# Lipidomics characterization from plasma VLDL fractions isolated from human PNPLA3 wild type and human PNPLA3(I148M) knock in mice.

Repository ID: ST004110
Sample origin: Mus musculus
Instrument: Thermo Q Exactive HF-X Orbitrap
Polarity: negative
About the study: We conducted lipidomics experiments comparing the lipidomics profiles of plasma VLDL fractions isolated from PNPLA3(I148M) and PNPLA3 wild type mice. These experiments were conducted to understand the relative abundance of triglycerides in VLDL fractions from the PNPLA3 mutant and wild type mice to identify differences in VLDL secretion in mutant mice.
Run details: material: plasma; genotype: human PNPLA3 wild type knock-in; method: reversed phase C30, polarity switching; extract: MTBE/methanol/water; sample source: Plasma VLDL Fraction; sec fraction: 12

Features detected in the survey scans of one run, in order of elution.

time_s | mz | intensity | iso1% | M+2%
1100 | 264.934 | 9.5e4 | - | -
1101 | 498.785 | 1.1e5 | - | -
1101 | 248.729 | 9.1e4 | - | -
1101 | 315.142 | 8.8e4 | - | -
1101 | 239.903 | 6.0e4 | - | -
1102 | 224.815 | 1.5e5 | - | -
1102 | 567.536 | 8.9e4 | - | -
1103 | 719.587 | 6.5e4 | - | -
1104 | 292.090 | 1.2e5 | - | -
1104 | 602.854 | 7.5e4 | - | -
1104 | 743.595 | 6.6e4 | - | -
1105 | 838.948 | 1.5e5 | - | -
1105 | 386.130 | 9.3e4 | - | -
1105 | 273.120 | 9.1e4 | - | -
1105 | 238.008 | 7.9e4 | - | -
1105 | 713.621 | 6.6e4 | - | -
1105 | 259.936 | 6.4e4 | - | -
1106 | 510.498 | 6.8e4 | - | -
1106 | 793.629 | 6.6e4 | - | -
1106 | 590.898 | 5.8e4 | - | -
1106 | 371.169 | 5.6e4 | - | -
1107 | 396.892 | 8.1e4 | - | -
1107 | 231.048 | 7.6e4 | - | -
1107 | 342.054 | 6.1e4 | - | -
1107 | 314.109 | 6.0e4 | - | -
1107 | 428.101 | 5.8e4 | - | -
1108 | 207.931 | 1.4e5 | - | -
1108 | 356.901 | 1.4e5 | - | -
1108 | 230.041 | 9.0e4 | - | -
1108 | 709.647 | 8.3e4 | - | -
1109 | 209.154 | 8.7e4 | - | -
1109 | 235.919 | 8.6e4 | - | -
1109 | 536.864 | 8.5e4 | - | -
1109 | 496.483 | 8.4e4 | - | -
1109 | 1079.859 | 1.5e5 | 89 | -
1109 | 1029.869 | 1.1e5 | - | -
1109 | 540.858 | 7.9e4 | - | -
1109 | 439.889 | 6.9e4 | - | -
1109 | 384.083 | 6.4e4 | - | -
1110 | 414.125 | 9.1e4 | - | -
1111 | 374.907 | 8.3e4 | - | -
1111 | 737.585 | 5.5e4 | - | -
1112 | 991.902 | 1.3e5 | - | -
1112 | 232.932 | 1.1e5 | - | -
1112 | 550.880 | 7.2e4 | - | -
1112 | 385.939 | 5.9e4 | - | -
1113 | 513.451 | 5.3e4 | - | -
1114 | 250.964 | 8.6e4 | - | -
1114 | 245.989 | 8.3e4 | - | -
1114 | 208.049 | 5.5e4 | - | -
1115 | 372.127 | 8.6e4 | - | -
1115 | 690.955 | 8.5e4 | - | -
1115 | 285.967 | 7.5e4 | - | -
1115 | 482.466 | 7.2e4 | - | -
1116 | 758.943 | 5.4e4 | - | -
1116 | 840.946 | 9.5e4 | - | -
1116 | 346.997 | 8.4e4 | - | -
1116 | 331.113 | 6.3e4 | - | -
1117 | 329.158 | 9.4e4 | - | -
1117 | 550.945 | 7.3e4 | - | -
1117 | 262.124 | 6.0e4 | - | -
1118 | 358.087 | 8.6e4 | - | -
1118 | 624.859 | 8.1e4 | - | -
1119 | 313.047 | 1.1e5 | - | -
1119 | 496.483 | 7.7e4 | - | -
1119 | 414.125 | 7.5e4 | - | -
1119 | 442.894 | 5.7e4 | - | -
1120 | 224.818 | 1.7e5 | - | -
1120 | 535.935 | 7.8e4 | - | -
1120 | 304.914 | 7.4e4 | - | -
1120 | 294.179 | 6.7e4 | - | -
1120 | 301.528 | 5.5e4 | - | -
1121 | 235.919 | 8.3e4 | - | -
1121 | 656.885 | 5.9e4 | - | -
1122 | 538.926 | 1.0e5 | - | -
1122 | 225.897 | 6.9e4 | - | -
1123 | 756.945 | 1.1e5 | - | -
1123 | 285.909 | 7.8e4 | - | -
1123 | 582.908 | 5.1e4 | - | -
1123 | 231.048 | 7.5e4 | - | -
1123 | 719.586 | 6.4e4 | - | -
1124 | 399.960 | 9.1e4 | - | -
1124 | 300.082 | 8.6e4 | - | -
1124 | 793.629 | 8.2e4 | - | -
1124 | 457.167 | 7.1e4 | - | -
1124 | 638.813 | 5.9e4 | - | -
1125 | 656.823 | 7.0e4 | - | -
1125 | 365.135 | 5.4e4 | - | -
1126 | 203.021 | 7.5e4 | - | -
1127 | 306.919 | 1.2e5 | - | -
1127 | 385.939 | 9.1e4 | - | -
1127 | 238.932 | 6.8e4 | - | -
1127 | 556.502 | 6.3e4 | - | -
1128 | 536.929 | 1.1e5 | - | -
1128 | 455.152 | 1.0e5 | - | -
1128 | 229.051 | 8.8e4 | - | -
1128 | 247.796 | 8.1e4 | - | -
1128 | 640.810 | 5.9e4 | - | -
1129 | 554.874 | 1.1e5 | - | -
1129 | 362.941 | 1.0e5 | - | -
1129 | 413.091 | 9.0e4 | - | -
1129 | 772.958 | 7.5e4 | - | -
1129 | 343.174 | 7.5e4 | - | -
1129 | 652.828 | 6.5e4 | - | -
1130 | 654.826 | 1.0e5 | - | -
1131 | 495.479 | 2.1e5 | - | -
1131 | 248.937 | 1.8e5 | - | -
1131 | 224.814 | 1.5e5 | - | -
1131 | 362.876 | 1.1e5 | - | -
1131 | 482.957 | 9.0e4 | - | -
1131 | 920.952 | 8.3e4 | - | -
1131 | 743.595 | 8.3e4 | - | -
1131 | 428.101 | 6.3e4 | - | -
1131 | 762.602 | 1.4e5 | - | -
1131 | 374.907 | 1.0e5 | - | -
1131 | 262.124 | 9.1e4 | - | -
1131 | 639.592 | 8.5e4 | - | -
1131 | 315.082 | 8.1e4 | - | -
1131 | 264.934 | 7.2e4 | - | -
1131 | 642.807 | 5.9e4 | - | -
1132 | 439.889 | 8.1e4 | - | -
1132 | 262.990 | 7.7e4 | - | -
1133 | 584.906 | 1.7e5 | - | -
1133 | 247.094 | 8.2e4 | - | -
1134 | 798.607 | 1.1e5 | - | -
1134 | 1029.872 | 7.0e4 | - | -
1135 | 443.151 | 1.2e5 | - | -
1135 | 287.070 | 8.8e4 | - | -
1135 | 550.880 | 8.1e4 | - | -
1135 | 425.400 | 7.7e4 | - | -
1135 | 543.027 | 6.5e4 | - | -
1136 | 509.494 | 2.0e5 | - | -
1136 | 227.028 | 1.2e5 | - | -
1136 | 208.049 | 8.8e4 | - | -
1136 | 228.905 | 7.2e4 | - | -
1136 | 245.989 | 6.9e4 | - | -
1136 | 238.932 | 6.6e4 | - | -
1137 | 249.023 | 1.3e5 | - | -
1137 | 579.573 | 6.7e4 | - | -
1138 | 511.474 | 1.1e5 | - | -
1138 | 372.127 | 7.5e4 | - | -
1138 | 568.893 | 1.1e5 | - | -
1138 | 701.585 | 1.1e5 | - | -
1138 | 250.964 | 9.1e4 | - | -
1138 | 611.562 | 8.1e4 | - | -
1139 | 652.828 | 7.8e4 | - | -
1139 | 500.906 | 6.5e4 | - | -
1142 | 719.587 | 9.7e4 | - | -
1142 | 550.945 | 7.0e4 | - | -
1142 | 292.090 | 6.3e4 | - | -
1143 | 230.097 | 8.9e4 | - | -
1143 | 266.910 | 8.8e4 | - | -
1144 | 212.911 | 1.8e5 | - | -
1144 | 232.932 | 1.3e5 | - | -
1144 | 390.871 | 1.1e5 | - | -
1144 | 399.960 | 1.1e5 | - | -
1144 | 259.936 | 9.6e4 | - | -
1144 | 414.125 | 9.5e4 | - | -
1144 | 439.889 | 8.6e4 | - | -
1144 | 346.997 | 7.6e4 | - | -
1145 | 233.931 | 2.2e5 | - | -
1145 | 250.981 | 1.8e5 | - | -
1145 | 356.901 | 1.2e5 | - | -
1145 | 248.828 | 1.2e5 | - | -
1145 | 317.966 | 1.1e5 | - | -
1145 | 285.909 | 1.1e5 | - | -
1145 | 367.907 | 9.4e4 | - | -
1145 | 344.091 | 7.8e4 | - | -
1145 | 385.939 | 7.2e4 | - | -
1145 | 371.901 | 9.4e4 | - | -
1145 | 793.630 | 8.0e4 | - | -
1146 | 467.948 | 7.1e4 | - | -
1147 | 709.647 | 8.5e4 | - | -
1147 | 455.411 | 8.0e4 | - | -
1147 | 331.113 | 7.9e4 | - | -
1148 | 262.989 | 9.0e4 | - | -
1148 | 511.474 | 7.9e4 | - | -
1148 | 500.439 | 7.7e4 | - | -
1148 | 260.916 | 5.8e4 | - | -
1149 | 579.573 | 7.8e4 | - | -
1149 | 374.907 | 7.7e4 | - | -
1151 | 264.934 | 9.4e4 | - | -
1151 | 317.966 | 8.1e4 | - | -
1153 | 344.091 | 7.8e4 | - | -
1153 | 513.452 | 7.4e4 | - | -
1153 | 224.814 | 1.5e5 | - | -
1154 | 539.505 | 1.1e5 | - | -
1154 | 231.048 | 1.0e5 | - | -
1154 | 467.948 | 9.7e4 | - | -
1155 | 200.919 | 1.3e5 | - | -
1155 | 510.498 | 8.1e4 | - | -
1155 | 273.120 | 7.8e4 | - | -
1155 | 482.466 | 7.2e4 | - | -
1155 | 365.136 | 4.7e4 | - | -
1157 | 567.537 | 1.2e5 | - | -
1157 | 362.876 | 9.3e4 | - | -
1157 | 652.828 | 8.2e4 | - | -
1157 | 427.156 | 6.3e4 | - | -
1157 | 472.936 | 6.1e4 | - | -
1157 | 212.910 | 5.7e4 | - | -
1158 | 339.200 | 7.0e4 | - | -
1158 | 341.158 | 4.7e4 | - | -
1159 | 208.049 | 7.2e4 | - | -
1159 | 315.142 | 5.9e4 | - | -
1159 | 421.943 | 5.2e4 | - | -
1160 | 536.864 | 7.7e4 | - | -
1160 | 595.567 | 7.4e4 | - | -
1161 | 301.527 | 7.5e4 | - | -
1161 | 922.947 | 7.0e4 | - | -
1162 | 372.127 | 8.7e4 | - | -
1162 | 250.964 | 7.0e4 | - | -
1163 | 243.060 | 1.2e5 | - | -
1163 | 250.159 | 9.0e4 | - | -
1163 | 584.533 | 7.3e4 | - | -
1163 | 229.108 | 6.1e4 | - | -
1164 | 374.907 | 7.4e4 | - | -
1165 | 249.214 | 9.6e4 | - | -
1165 | 550.944 | 6.6e4 | - | -
1167 | 524.513 | 1.2e5 | - | -
1167 | 399.960 | 1.0e5 | - | -
1167 | 719.586 | 8.9e4 | - | -
1167 | 228.905 | 7.9e4 | - | -
1167 | 244.107 | 7.0e4 | - | -
1167 | 624.860 | 5.9e4 | - | -
1167 | 236.930 | 1.4e5 | - | -
1167 | 248.729 | 1.2e5 | - | -
1167 | 203.020 | 9.2e4 | - | -
1167 | 276.104 | 7.4e4 | - | -
1167 | 411.386 | 4.6e4 | - | -
1168 | 772.959 | 9.6e4 | - | -
1168 | 543.027 | 6.5e4 | - | -
1169 | 224.815 | 1.6e5 | - | -
1169 | 1011.872 | 7.7e4 | - | -
1169 | 213.099 | 6.7e4 | - | -
1169 | 371.169 | 6.6e4 | - | -
1169 | 247.094 | 6.5e4 | - | -
1170 | 595.568 | 8.7e4 | - | -
1171 | 253.089 | 7.8e4 | - | -
1171 | 513.452 | 7.7e4 | - | -
1172 | 731.623 | 1.1e5 | - | -
1172 | 262.124 | 7.2e4 | - | -
1173 | 317.966 | 9.5e4 | - | -
1173 | 656.823 | 9.2e4 | - | -
1173 | 374.907 | 7.8e4 | - | -
1174 | 362.876 | 9.0e4 | - | -
1174 | 386.130 | 8.9e4 | - | -
1174 | 207.931 | 7.0e4 | - | -
1175 | 294.180 | 8.0e4 | - | -
1175 | 399.150 | 6.5e4 | - | -
1176 | 300.976 | 8.4e4 | - | -
1176 | 553.521 | 7.4e4 | - | -
1177 | 536.864 | 8.4e4 | - | -
1177 | 455.411 | 6.8e4 | - | -
1177 | 535.936 | 6.2e4 | - | -
1178 | 523.510 | 1.8e5 | - | -
1178 | 550.880 | 1.2e5 | - | -
1178 | 554.874 | 9.9e4 | - | -
1178 | 538.529 | 8.4e4 | - | -
1178 | 484.955 | 8.1e4 | - | -
1178 | 510.498 | 6.8e4 | - | -
1178 | 489.929 | 4.9e4 | - | -
1179 | 229.051 | 1.1e5 | - | -
1179 | 538.926 | 1.0e5 | - | -
1179 | 457.167 | 8.2e4 | - | -
1180 | 654.825 | 1.1e5 | - | -
1180 | 1029.873 | 7.8e4 | - | -
1180 | 245.989 | 7.2e4 | - | -
1180 | 325.034 | 7.0e4 | - | -
1180 | 400.109 | 6.7e4 | - | -
1180 | 793.630 | 6.3e4 | - | -
1180 | 315.142 | 6.3e4 | - | -
1180 | 304.127 | 5.8e4 | - | -
1181 | 455.151 | 9.6e4 | - | -
1181 | 266.910 | 8.6e4 | - | -
1181 | 421.942 | 6.7e4 | - | -
1182 | 540.858 | 8.3e4 | - | -
1182 | 247.796 | 7.9e4 | - | -
1183 | 224.817 | 1.5e5 | - | -
1184 | 202.918 | 1.1e5 | - | -
1184 | 386.130 | 9.6e4 | - | -
1184 | 624.860 | 9.3e4 | - | -
1184 | 511.474 | 6.8e4 | - | -
1184 | 276.104 | 6.7e4 | - | -
1185 | 656.823 | 8.6e4 | - | -
1185 | 593.589 | 7.7e4 | - | -
1186 | 840.945 | 9.2e4 | - | -
1186 | 736.586 | 8.7e4 | - | -
1186 | 244.107 | 8.1e4 | - | -
1187 | 212.910 | 7.6e4 | - | -
1187 | 208.049 | 5.6e4 | - | -
1189 | 579.573 | 9.3e4 | - | -
1189 | 427.156 | 8.2e4 | - | -
1189 | 219.098 | 7.4e4 | - | -
1189 | 278.111 | 1.1e5 | - | -
1189 | 314.109 | 6.1e4 | - | -
1189 | 763.605 | 5.2e4 | - | -
1191 | 300.976 | 6.6e4 | - | -
1191 | 582.909 | 5.7e4 | - | -
1192 | 294.179 | 9.1e4 | - | -
1192 | 250.159 | 8.4e4 | - | -
1193 | 311.169 | 1.4e5 | - | -
1193 | 798.607 | 1.1e5 | - | -
1193 | 709.647 | 1.0e5 | - | -
1193 | 250.964 | 9.0e4 | - | -
1193 | 457.167 | 6.9e4 | - | -
1195 | 313.046 | 1.1e5 | - | -
1195 | 367.907 | 7.4e4 | - | -
1195 | 301.526 | 6.8e4 | - | -
1196 | 756.946 | 1.1e5 | - | -
1196 | 212.911 | 1.1e5 | - | -
1196 | 439.889 | 1.0e5 | - | -
1196 | 333.939 | 5.4e4 | - | -
1197 | 656.886 | 8.3e4 | - | -
1197 | 612.564 | 7.0e4 | - | -
1198 | 654.825 | 8.9e4 | - | -
1198 | 428.101 | 8.1e4 | - | -
1198 | 621.619 | 5.7e4 | - | -
1199 | 483.443 | 9.2e4 | - | -
1200 | 241.095 | 1.0e5 | - | -
1200 | 253.089 | 9.2e4 | - | -
1200 | 442.894 | 8.8e4 | - | -
1200 | 262.990 | 7.7e4 | - | -
1201 | 595.568 | 1.1e5 | - | -
1201 | 482.958 | 7.7e4 | - | -
1201 | 262.124 | 7.0e4 | - | -
1202 | 348.870 | 2.0e5 | - | -
1202 | 273.121 | 1.1e5 | - | -
1202 | 249.117 | 9.5e4 | - | -
1202 | 538.926 | 7.4e4 | - | -
1202 | 524.513 | 6.1e4 | - | -
1203 | 264.934 | 9.9e4 | - | -
1203 | 216.118 | 1.1e5 | - | -
1203 | 758.943 | 9.0e4 | - | -
1203 | 367.907 | 7.6e4 | - | -
1203 | 365.135 | 7.4e4 | - | -
1203 | 314.109 | 6.9e4 | - | -
1204 | 248.829 | 1.2e5 | - | -
1204 | 230.041 | 9.7e4 | - | -
1205 | 537.526 | 2.0e5 | - | -
1205 | 294.954 | 1.5e5 | - | -
1205 | 278.111 | 9.7e4 | - | -
1205 | 511.474 | 7.5e4 | - | -
1206 | 300.976 | 8.4e4 | - | -
1206 | 539.505 | 8.3e4 | - | -
1207 | 232.932 | 1.2e5 | - | -
1207 | 514.894 | 9.4e4 | - | -
1207 | 276.104 | 8.7e4 | - | -
1207 | 640.596 | 8.2e4 | - | -
1207 | 623.599 | 7.7e4 | - | -
1208 | 372.127 | 1.2e5 | - | -
1208 | 538.529 | 8.0e4 | - | -
1208 | 386.130 | 7.9e4 | - | -
1208 | 285.968 | 6.6e4 | - | -
1208 | 204.970 | 6.4e4 | - | -
1209 | 483.443 | 9.4e4 | - | -
1210 | 427.156 | 8.9e4 | - | -
1210 | 315.142 | 7.4e4 | - | -
1210 | 472.936 | 7.7e4 | - | -
1210 | 208.049 | 5.8e4 | - | -
1210 | 582.882 | 5.8e4 | - | -
1211 | 719.587 | 8.9e4 | - | -
1211 | 315.083 | 8.3e4 | - | -
1211 | 257.126 | 8.2e4 | - | -
1211 | 552.545 | 7.5e4 | - | -
1212 | 250.964 | 6.6e4 | - | -
1212 | 208.073 | 5.8e4 | - | -
1213 | 568.892 | 8.6e4 | - | -
1213 | 534.932 | 7.9e4 | - | -
1213 | 236.106 | 7.3e4 | - | -
1214 | 227.115 | 6.7e4 | - | -
1215 | 348.870 | 2.0e5 | - | -
1215 | 224.817 | 1.5e5 | - | -
1215 | 262.989 | 8.7e4 | - | -
1215 | 793.629 | 8.3e4 | - | -
1215 | 212.911 | 5.7e4 | - | -
1216 | 249.120 | 9.6e4 | - | -
1217 | 522.911 | 5.5e4 | - | -
1217 | 329.159 | 1.4e5 | - | -
1217 | 367.907 | 8.5e4 | - | -
1217 | 736.586 | 8.2e4 | - | -
1218 | 249.010 | 1.6e5 | - | -
1218 | 346.997 | 8.1e4 | - | -
1218 | 656.823 | 6.1e4 | - | -
1219 | 521.914 | 9.3e4 | - | -
1219 | 607.604 | 7.4e4 | - | -
1219 | 333.938 | 5.9e4 | - | -
1220 | 224.813 | 1.6e5 | - | -
1220 | 439.889 | 1.1e5 | - | -
1220 | 524.513 | 7.0e4 | - | -
1220 | 298.116 | 5.1e4 | - | -
1221 | 743.596 | 1.2e5 | - | -
1221 | 397.369 | 7.1e4 | - | -
1222 | 793.630 | 8.6e4 | - | -
1223 | 569.514 | 1.3e5 | - | -
1223 | 426.951 | 8.0e4 | - | -
1223 | 245.989 | 7.4e4 | - | -
1224 | 854.962 | 6.3e4 | - | -
1224 | 303.132 | 5.5e4 | - | -
1224 | 344.091 | 1.1e5 | - | -
1224 | 852.964 | 9.9e4 | - | -
